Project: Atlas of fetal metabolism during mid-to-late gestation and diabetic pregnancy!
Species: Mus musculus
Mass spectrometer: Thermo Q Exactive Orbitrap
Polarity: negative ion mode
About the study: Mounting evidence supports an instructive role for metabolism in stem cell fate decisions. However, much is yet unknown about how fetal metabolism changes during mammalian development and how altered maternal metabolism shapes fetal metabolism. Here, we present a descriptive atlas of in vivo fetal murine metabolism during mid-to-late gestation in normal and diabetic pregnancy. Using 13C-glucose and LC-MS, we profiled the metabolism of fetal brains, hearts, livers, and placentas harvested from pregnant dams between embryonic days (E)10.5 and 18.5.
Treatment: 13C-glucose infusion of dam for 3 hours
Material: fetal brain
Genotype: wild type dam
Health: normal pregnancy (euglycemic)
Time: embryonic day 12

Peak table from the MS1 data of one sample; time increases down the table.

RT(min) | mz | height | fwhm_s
5.80 | 218.0293 | 8.1e4 | 28
5.80 | 154.9457 | 6.1e4 | 47
5.80 | 296.0724 | 5.0e4 | 25
5.80 | 127.9974 | 3.9e4 | 28
5.80 | 94.9889 | 3.3e4 | 86
5.80 | 174.9532 | 3.0e4 | 44
5.80 | 215.0550 | 2.9e4 | 57
5.80 | 134.9715 | 2.6e4 | 48
5.80 | 254.0693 | 2.5e4 | 25
5.80 | 209.0756 | 2.5e4 | 22
5.80 | 94.9821 | 1.8e4 | 67
5.80 | 342.1326 | 1.7e4 | 19
5.80 | 324.0559 | 1.5e4 | 25
5.80 | 335.9008 | 1.4e4 | 25
5.85 | 189.0027 | 1.4e5 | 35
5.85 | 196.0272 | 8.7e4 | 32
5.85 | 194.9044 | 8.2e4 | 19
5.85 | 114.0216 | 7.9e4 | 28
5.85 | 116.9269 | 7.2e4 | 19
5.85 | 225.0539 | 6.0e4 | 35
5.85 | 234.0607 | 5.6e4 | 28
5.85 | 179.0336 | 5.2e4 | 32
5.85 | 288.0203 | 4.6e4 | 22
5.85 | 343.0619 | 3.6e4 | 35
5.85 | 238.0296 | 2.4e4 | 16
5.85 | 228.9923 | 2.2e4 | 35
5.85 | 177.0392 | 2.2e4 | 54
5.85 | 201.0864 | 2.1e4 | 41
5.85 | 304.9796 | 2.0e4 | 19
5.85 | 313.0029 | 1.6e4 | 41
5.85 | 188.0228 | 1.6e4 | 13
5.85 | 158.0807 | 1.4e4 | 28
5.90 | 226.0378 | 2.7e5 | 22
5.90 | 131.0446 | 1.6e5 | 19
5.90 | 88.0388 | 1.4e5 | 25
5.90 | 300.0383 | 1.4e5 | 32
5.90 | 114.0408 | 1.3e5 | 19
5.90 | 187.1073 | 1.1e5 | 22
5.90 | 182.9874 | 9.9e4 | 57
5.90 | 226.9951 | 6.3e4 | 38
5.90 | 336.8971 | 6.2e4 | 41
5.90 | 114.0587 | 5.3e4 | 35
5.90 | 305.0103 | 5.1e4 | 19
5.90 | 292.0462 | 4.5e4 | 22
5.90 | 182.9955 | 4.4e4 | 51
5.90 | 145.0602 | 4.3e4 | 25
5.90 | 189.0751 | 4.1e4 | 92
5.90 | 128.0086 | 4.1e4 | 25
5.90 | 180.0382 | 3.8e4 | 13
5.90 | 139.0054 | 3.6e4 | 38
5.90 | 222.0427 | 3.6e4 | 22
5.90 | 411.0879 | 3.5e4 | 28
5.90 | 117.0647 | 3.0e4 | 25
5.90 | 414.1504 | 2.6e4 | 13
5.90 | 339.0924 | 2.5e4 | 13
5.90 | 216.0863 | 2.3e4 | 79
5.90 | 96.9832 | 2.2e4 | 219
5.90 | 210.0427 | 2.0e4 | 28
5.90 | 127.0498 | 2.0e4 | 69
5.90 | 170.0808 | 1.8e4 | 110
5.90 | 429.1493 | 1.8e4 | 35
5.96 | 170.9954 | 2.6e5 | 38
5.96 | 254.0144 | 2.0e5 | 38
5.96 | 277.0853 | 1.4e5 | 19
5.96 | 252.1079 | 1.3e5 | 25
5.96 | 166.0164 | 1.0e5 | 22
5.96 | 135.0104 | 9.6e4 | 13
5.96 | 242.0397 | 7.8e4 | 19
5.96 | 235.9524 | 7.2e4 | 28
5.96 | 413.1347 | 6.4e4 | 19
5.96 | 232.9234 | 5.8e4 | 38
5.96 | 272.0602 | 5.3e4 | 25
5.96 | 405.1027 | 5.2e4 | 13
5.96 | 399.0949 | 4.5e4 | 16
5.96 | 173.9561 | 4.2e4 | 50
5.96 | 180.0910 | 4.1e4 | 19
5.96 | 317.1105 | 3.5e4 | 16
5.96 | 473.1190 | 3.5e4 | 13
5.96 | 594.2079 | 3.0e4 | 13
5.96 | 229.0468 | 3.0e4 | 16
5.96 | 180.1294 | 2.9e4 | 13
5.96 | 481.1508 | 2.8e4 | 19
5.96 | 444.0284 | 2.7e4 | 13
5.96 | 208.9335 | 2.7e4 | 25
5.96 | 115.0513 | 2.6e4 | 28
5.96 | 336.0588 | 2.6e4 | 16
5.96 | 569.1874 | 2.4e4 | 16
5.96 | 312.1188 | 2.3e4 | 13
5.96 | 406.9006 | 2.1e4 | 32
5.96 | 172.0452 | 2.1e4 | 25
5.96 | 276.0533 | 2.0e4 | 19
5.96 | 112.0388 | 2.0e4 | 98
5.96 | 230.9850 | 2.0e4 | 124
5.96 | 310.1284 | 1.9e4 | 22
5.96 | 215.1026 | 1.7e4 | 13
5.96 | 136.9898 | 1.4e4 | 19
6.01 | 334.9901 | 2.4e5 | 19
6.01 | 547.2055 | 2.4e5 | 28
6.01 | 239.0025 | 1.9e5 | 25
6.01 | 316.9795 | 1.5e5 | 19
6.01 | 348.0856 | 1.0e5 | 19
6.01 | 167.0117 | 9.0e4 | 22
6.01 | 282.0833 | 6.9e4 | 25
6.01 | 333.9939 | 6.8e4 | 19
6.01 | 238.0060 | 5.4e4 | 22
6.01 | 372.0922 | 4.0e4 | 22
6.01 | 240.1229 | 3.9e4 | 34
6.01 | 369.0972 | 3.7e4 | 16
6.01 | 114.0181 | 3.5e4 | 31
6.01 | 315.9831 | 3.5e4 | 16
6.01 | 333.0112 | 3.4e4 | 16
6.01 | 223.0712 | 3.4e4 | 22
6.01 | 550.2160 | 3.3e4 | 31
6.01 | 218.0212 | 3.3e4 | 25
6.01 | 114.0379 | 2.9e4 | 22
6.01 | 283.0772 | 2.8e4 | 28
6.01 | 309.5984 | 2.6e4 | 16
6.01 | 163.0385 | 2.6e4 | 13
6.01 | 178.0529 | 2.4e4 | 16
6.01 | 184.8947 | 2.3e4 | 22
6.01 | 354.0816 | 2.2e4 | 16
6.01 | 332.1339 | 2.1e4 | 13
6.01 | 309.0988 | 2.1e4 | 16
6.01 | 94.9550 | 2.1e4 | 22
6.01 | 217.1179 | 2.0e4 | 13
6.01 | 114.0623 | 1.4e4 | 19
6.06 | 138.0383 | 1.9e5 | 22
6.06 | 273.0995 | 1.4e5 | 31
6.06 | 211.0380 | 1.3e5 | 22
6.06 | 137.0350 | 1.2e5 | 22
6.06 | 338.0025 | 1.1e5 | 16
6.06 | 183.0267 | 1.0e5 | 34
6.06 | 114.0864 | 8.8e4 | 9
6.06 | 137.9851 | 4.5e4 | 22
6.06 | 162.0392 | 4.2e4 | 34
6.06 | 252.0649 | 3.5e4 | 25
6.06 | 160.0235 | 3.0e4 | 118
6.06 | 95.0036 | 2.9e4 | 195
6.06 | 296.0862 | 2.7e4 | 22
6.06 | 130.0130 | 2.6e4 | 31
6.06 | 273.0275 | 2.2e4 | 16
6.06 | 190.0705 | 1.9e4 | 19
6.06 | 175.0231 | 1.8e4 | 25
6.06 | 112.9864 | 1.7e4 | 60
6.11 | 341.1703 | 2.2e5 | 15
6.11 | 182.9378 | 9.1e4 | 51
6.11 | 159.0760 | 6.9e4 | 22
6.11 | 220.0813 | 6.8e4 | 22
6.11 | 363.1524 | 6.4e4 | 15
6.11 | 339.1909 | 5.6e4 | 15
6.11 | 160.0599 | 4.5e4 | 22
6.11 | 205.0702 | 3.7e4 | 22
6.11 | 356.0643 | 3.2e4 | 12
6.11 | 166.0328 | 2.9e4 | 19
6.11 | 244.1179 | 2.3e4 | 41
6.11 | 155.9923 | 2.2e4 | 16
6.11 | 203.0913 | 2.0e4 | 19
6.11 | 171.9988 | 1.8e4 | 19
6.11 | 232.0927 | 1.7e4 | 16
6.11 | 199.1074 | 1.5e4 | 12
6.17 | 245.1131 | 1.5e5 | 25
6.17 | 159.0396 | 1.3e5 | 19
6.17 | 236.0764 | 1.3e5 | 32
6.17 | 362.1013 | 8.3e4 | 22
6.17 | 206.0292 | 8.2e4 | 94
6.17 | 141.0654 | 4.6e4 | 22
6.17 | 502.2749 | 4.3e4 | 16
6.17 | 182.9298 | 4.1e4 | 35
6.17 | 347.0569 | 4.0e4 | 16
6.17 | 175.0711 | 3.7e4 | 22
6.17 | 274.6045 | 3.3e4 | 25
6.17 | 193.0341 | 3.3e4 | 25
6.17 | 325.1425 | 2.7e4 | 12
6.17 | 182.9786 | 2.5e4 | 57
6.17 | 182.9438 | 2.1e4 | 19
6.17 | 93.0330 | 1.8e4 | 28
6.17 | 103.0133 | 1.8e4 | 25
6.17 | 397.2260 | 1.6e4 | 12
6.17 | 173.1167 | 1.5e4 | 16
6.17 | 129.9987 | 1.4e4 | 28
6.22 | 76.9685 | 1.4e5 | 776
6.22 | 185.0053 | 1.0e5 | 22
6.22 | 120.0650 | 1.0e5 | 19
6.22 | 355.0505 | 4.5e4 | 35
6.22 | 325.0399 | 3.5e4 | 41
6.22 | 184.9512 | 3.1e4 | 127
6.22 | 304.1003 | 2.9e4 | 19
6.22 | 163.0460 | 2.9e4 | 16
6.22 | 193.0704 | 2.8e4 | 22
6.22 | 290.0601 | 2.6e4 | 19
6.22 | 365.1187 | 2.5e4 | 12
6.22 | 365.1912 | 2.5e4 | 12
6.22 | 238.0491 | 2.1e4 | 25
6.22 | 97.0256 | 2.1e4 | 16
6.22 | 290.0675 | 2.1e4 | 19
6.22 | 163.0787 | 1.9e4 | 16
6.22 | 139.0361 | 1.8e4 | 12
6.27 | 135.0450 | 2.7e5 | 19
6.27 | 295.0830 | 2.5e5 | 28
6.27 | 181.0274 | 2.4e5 | 38
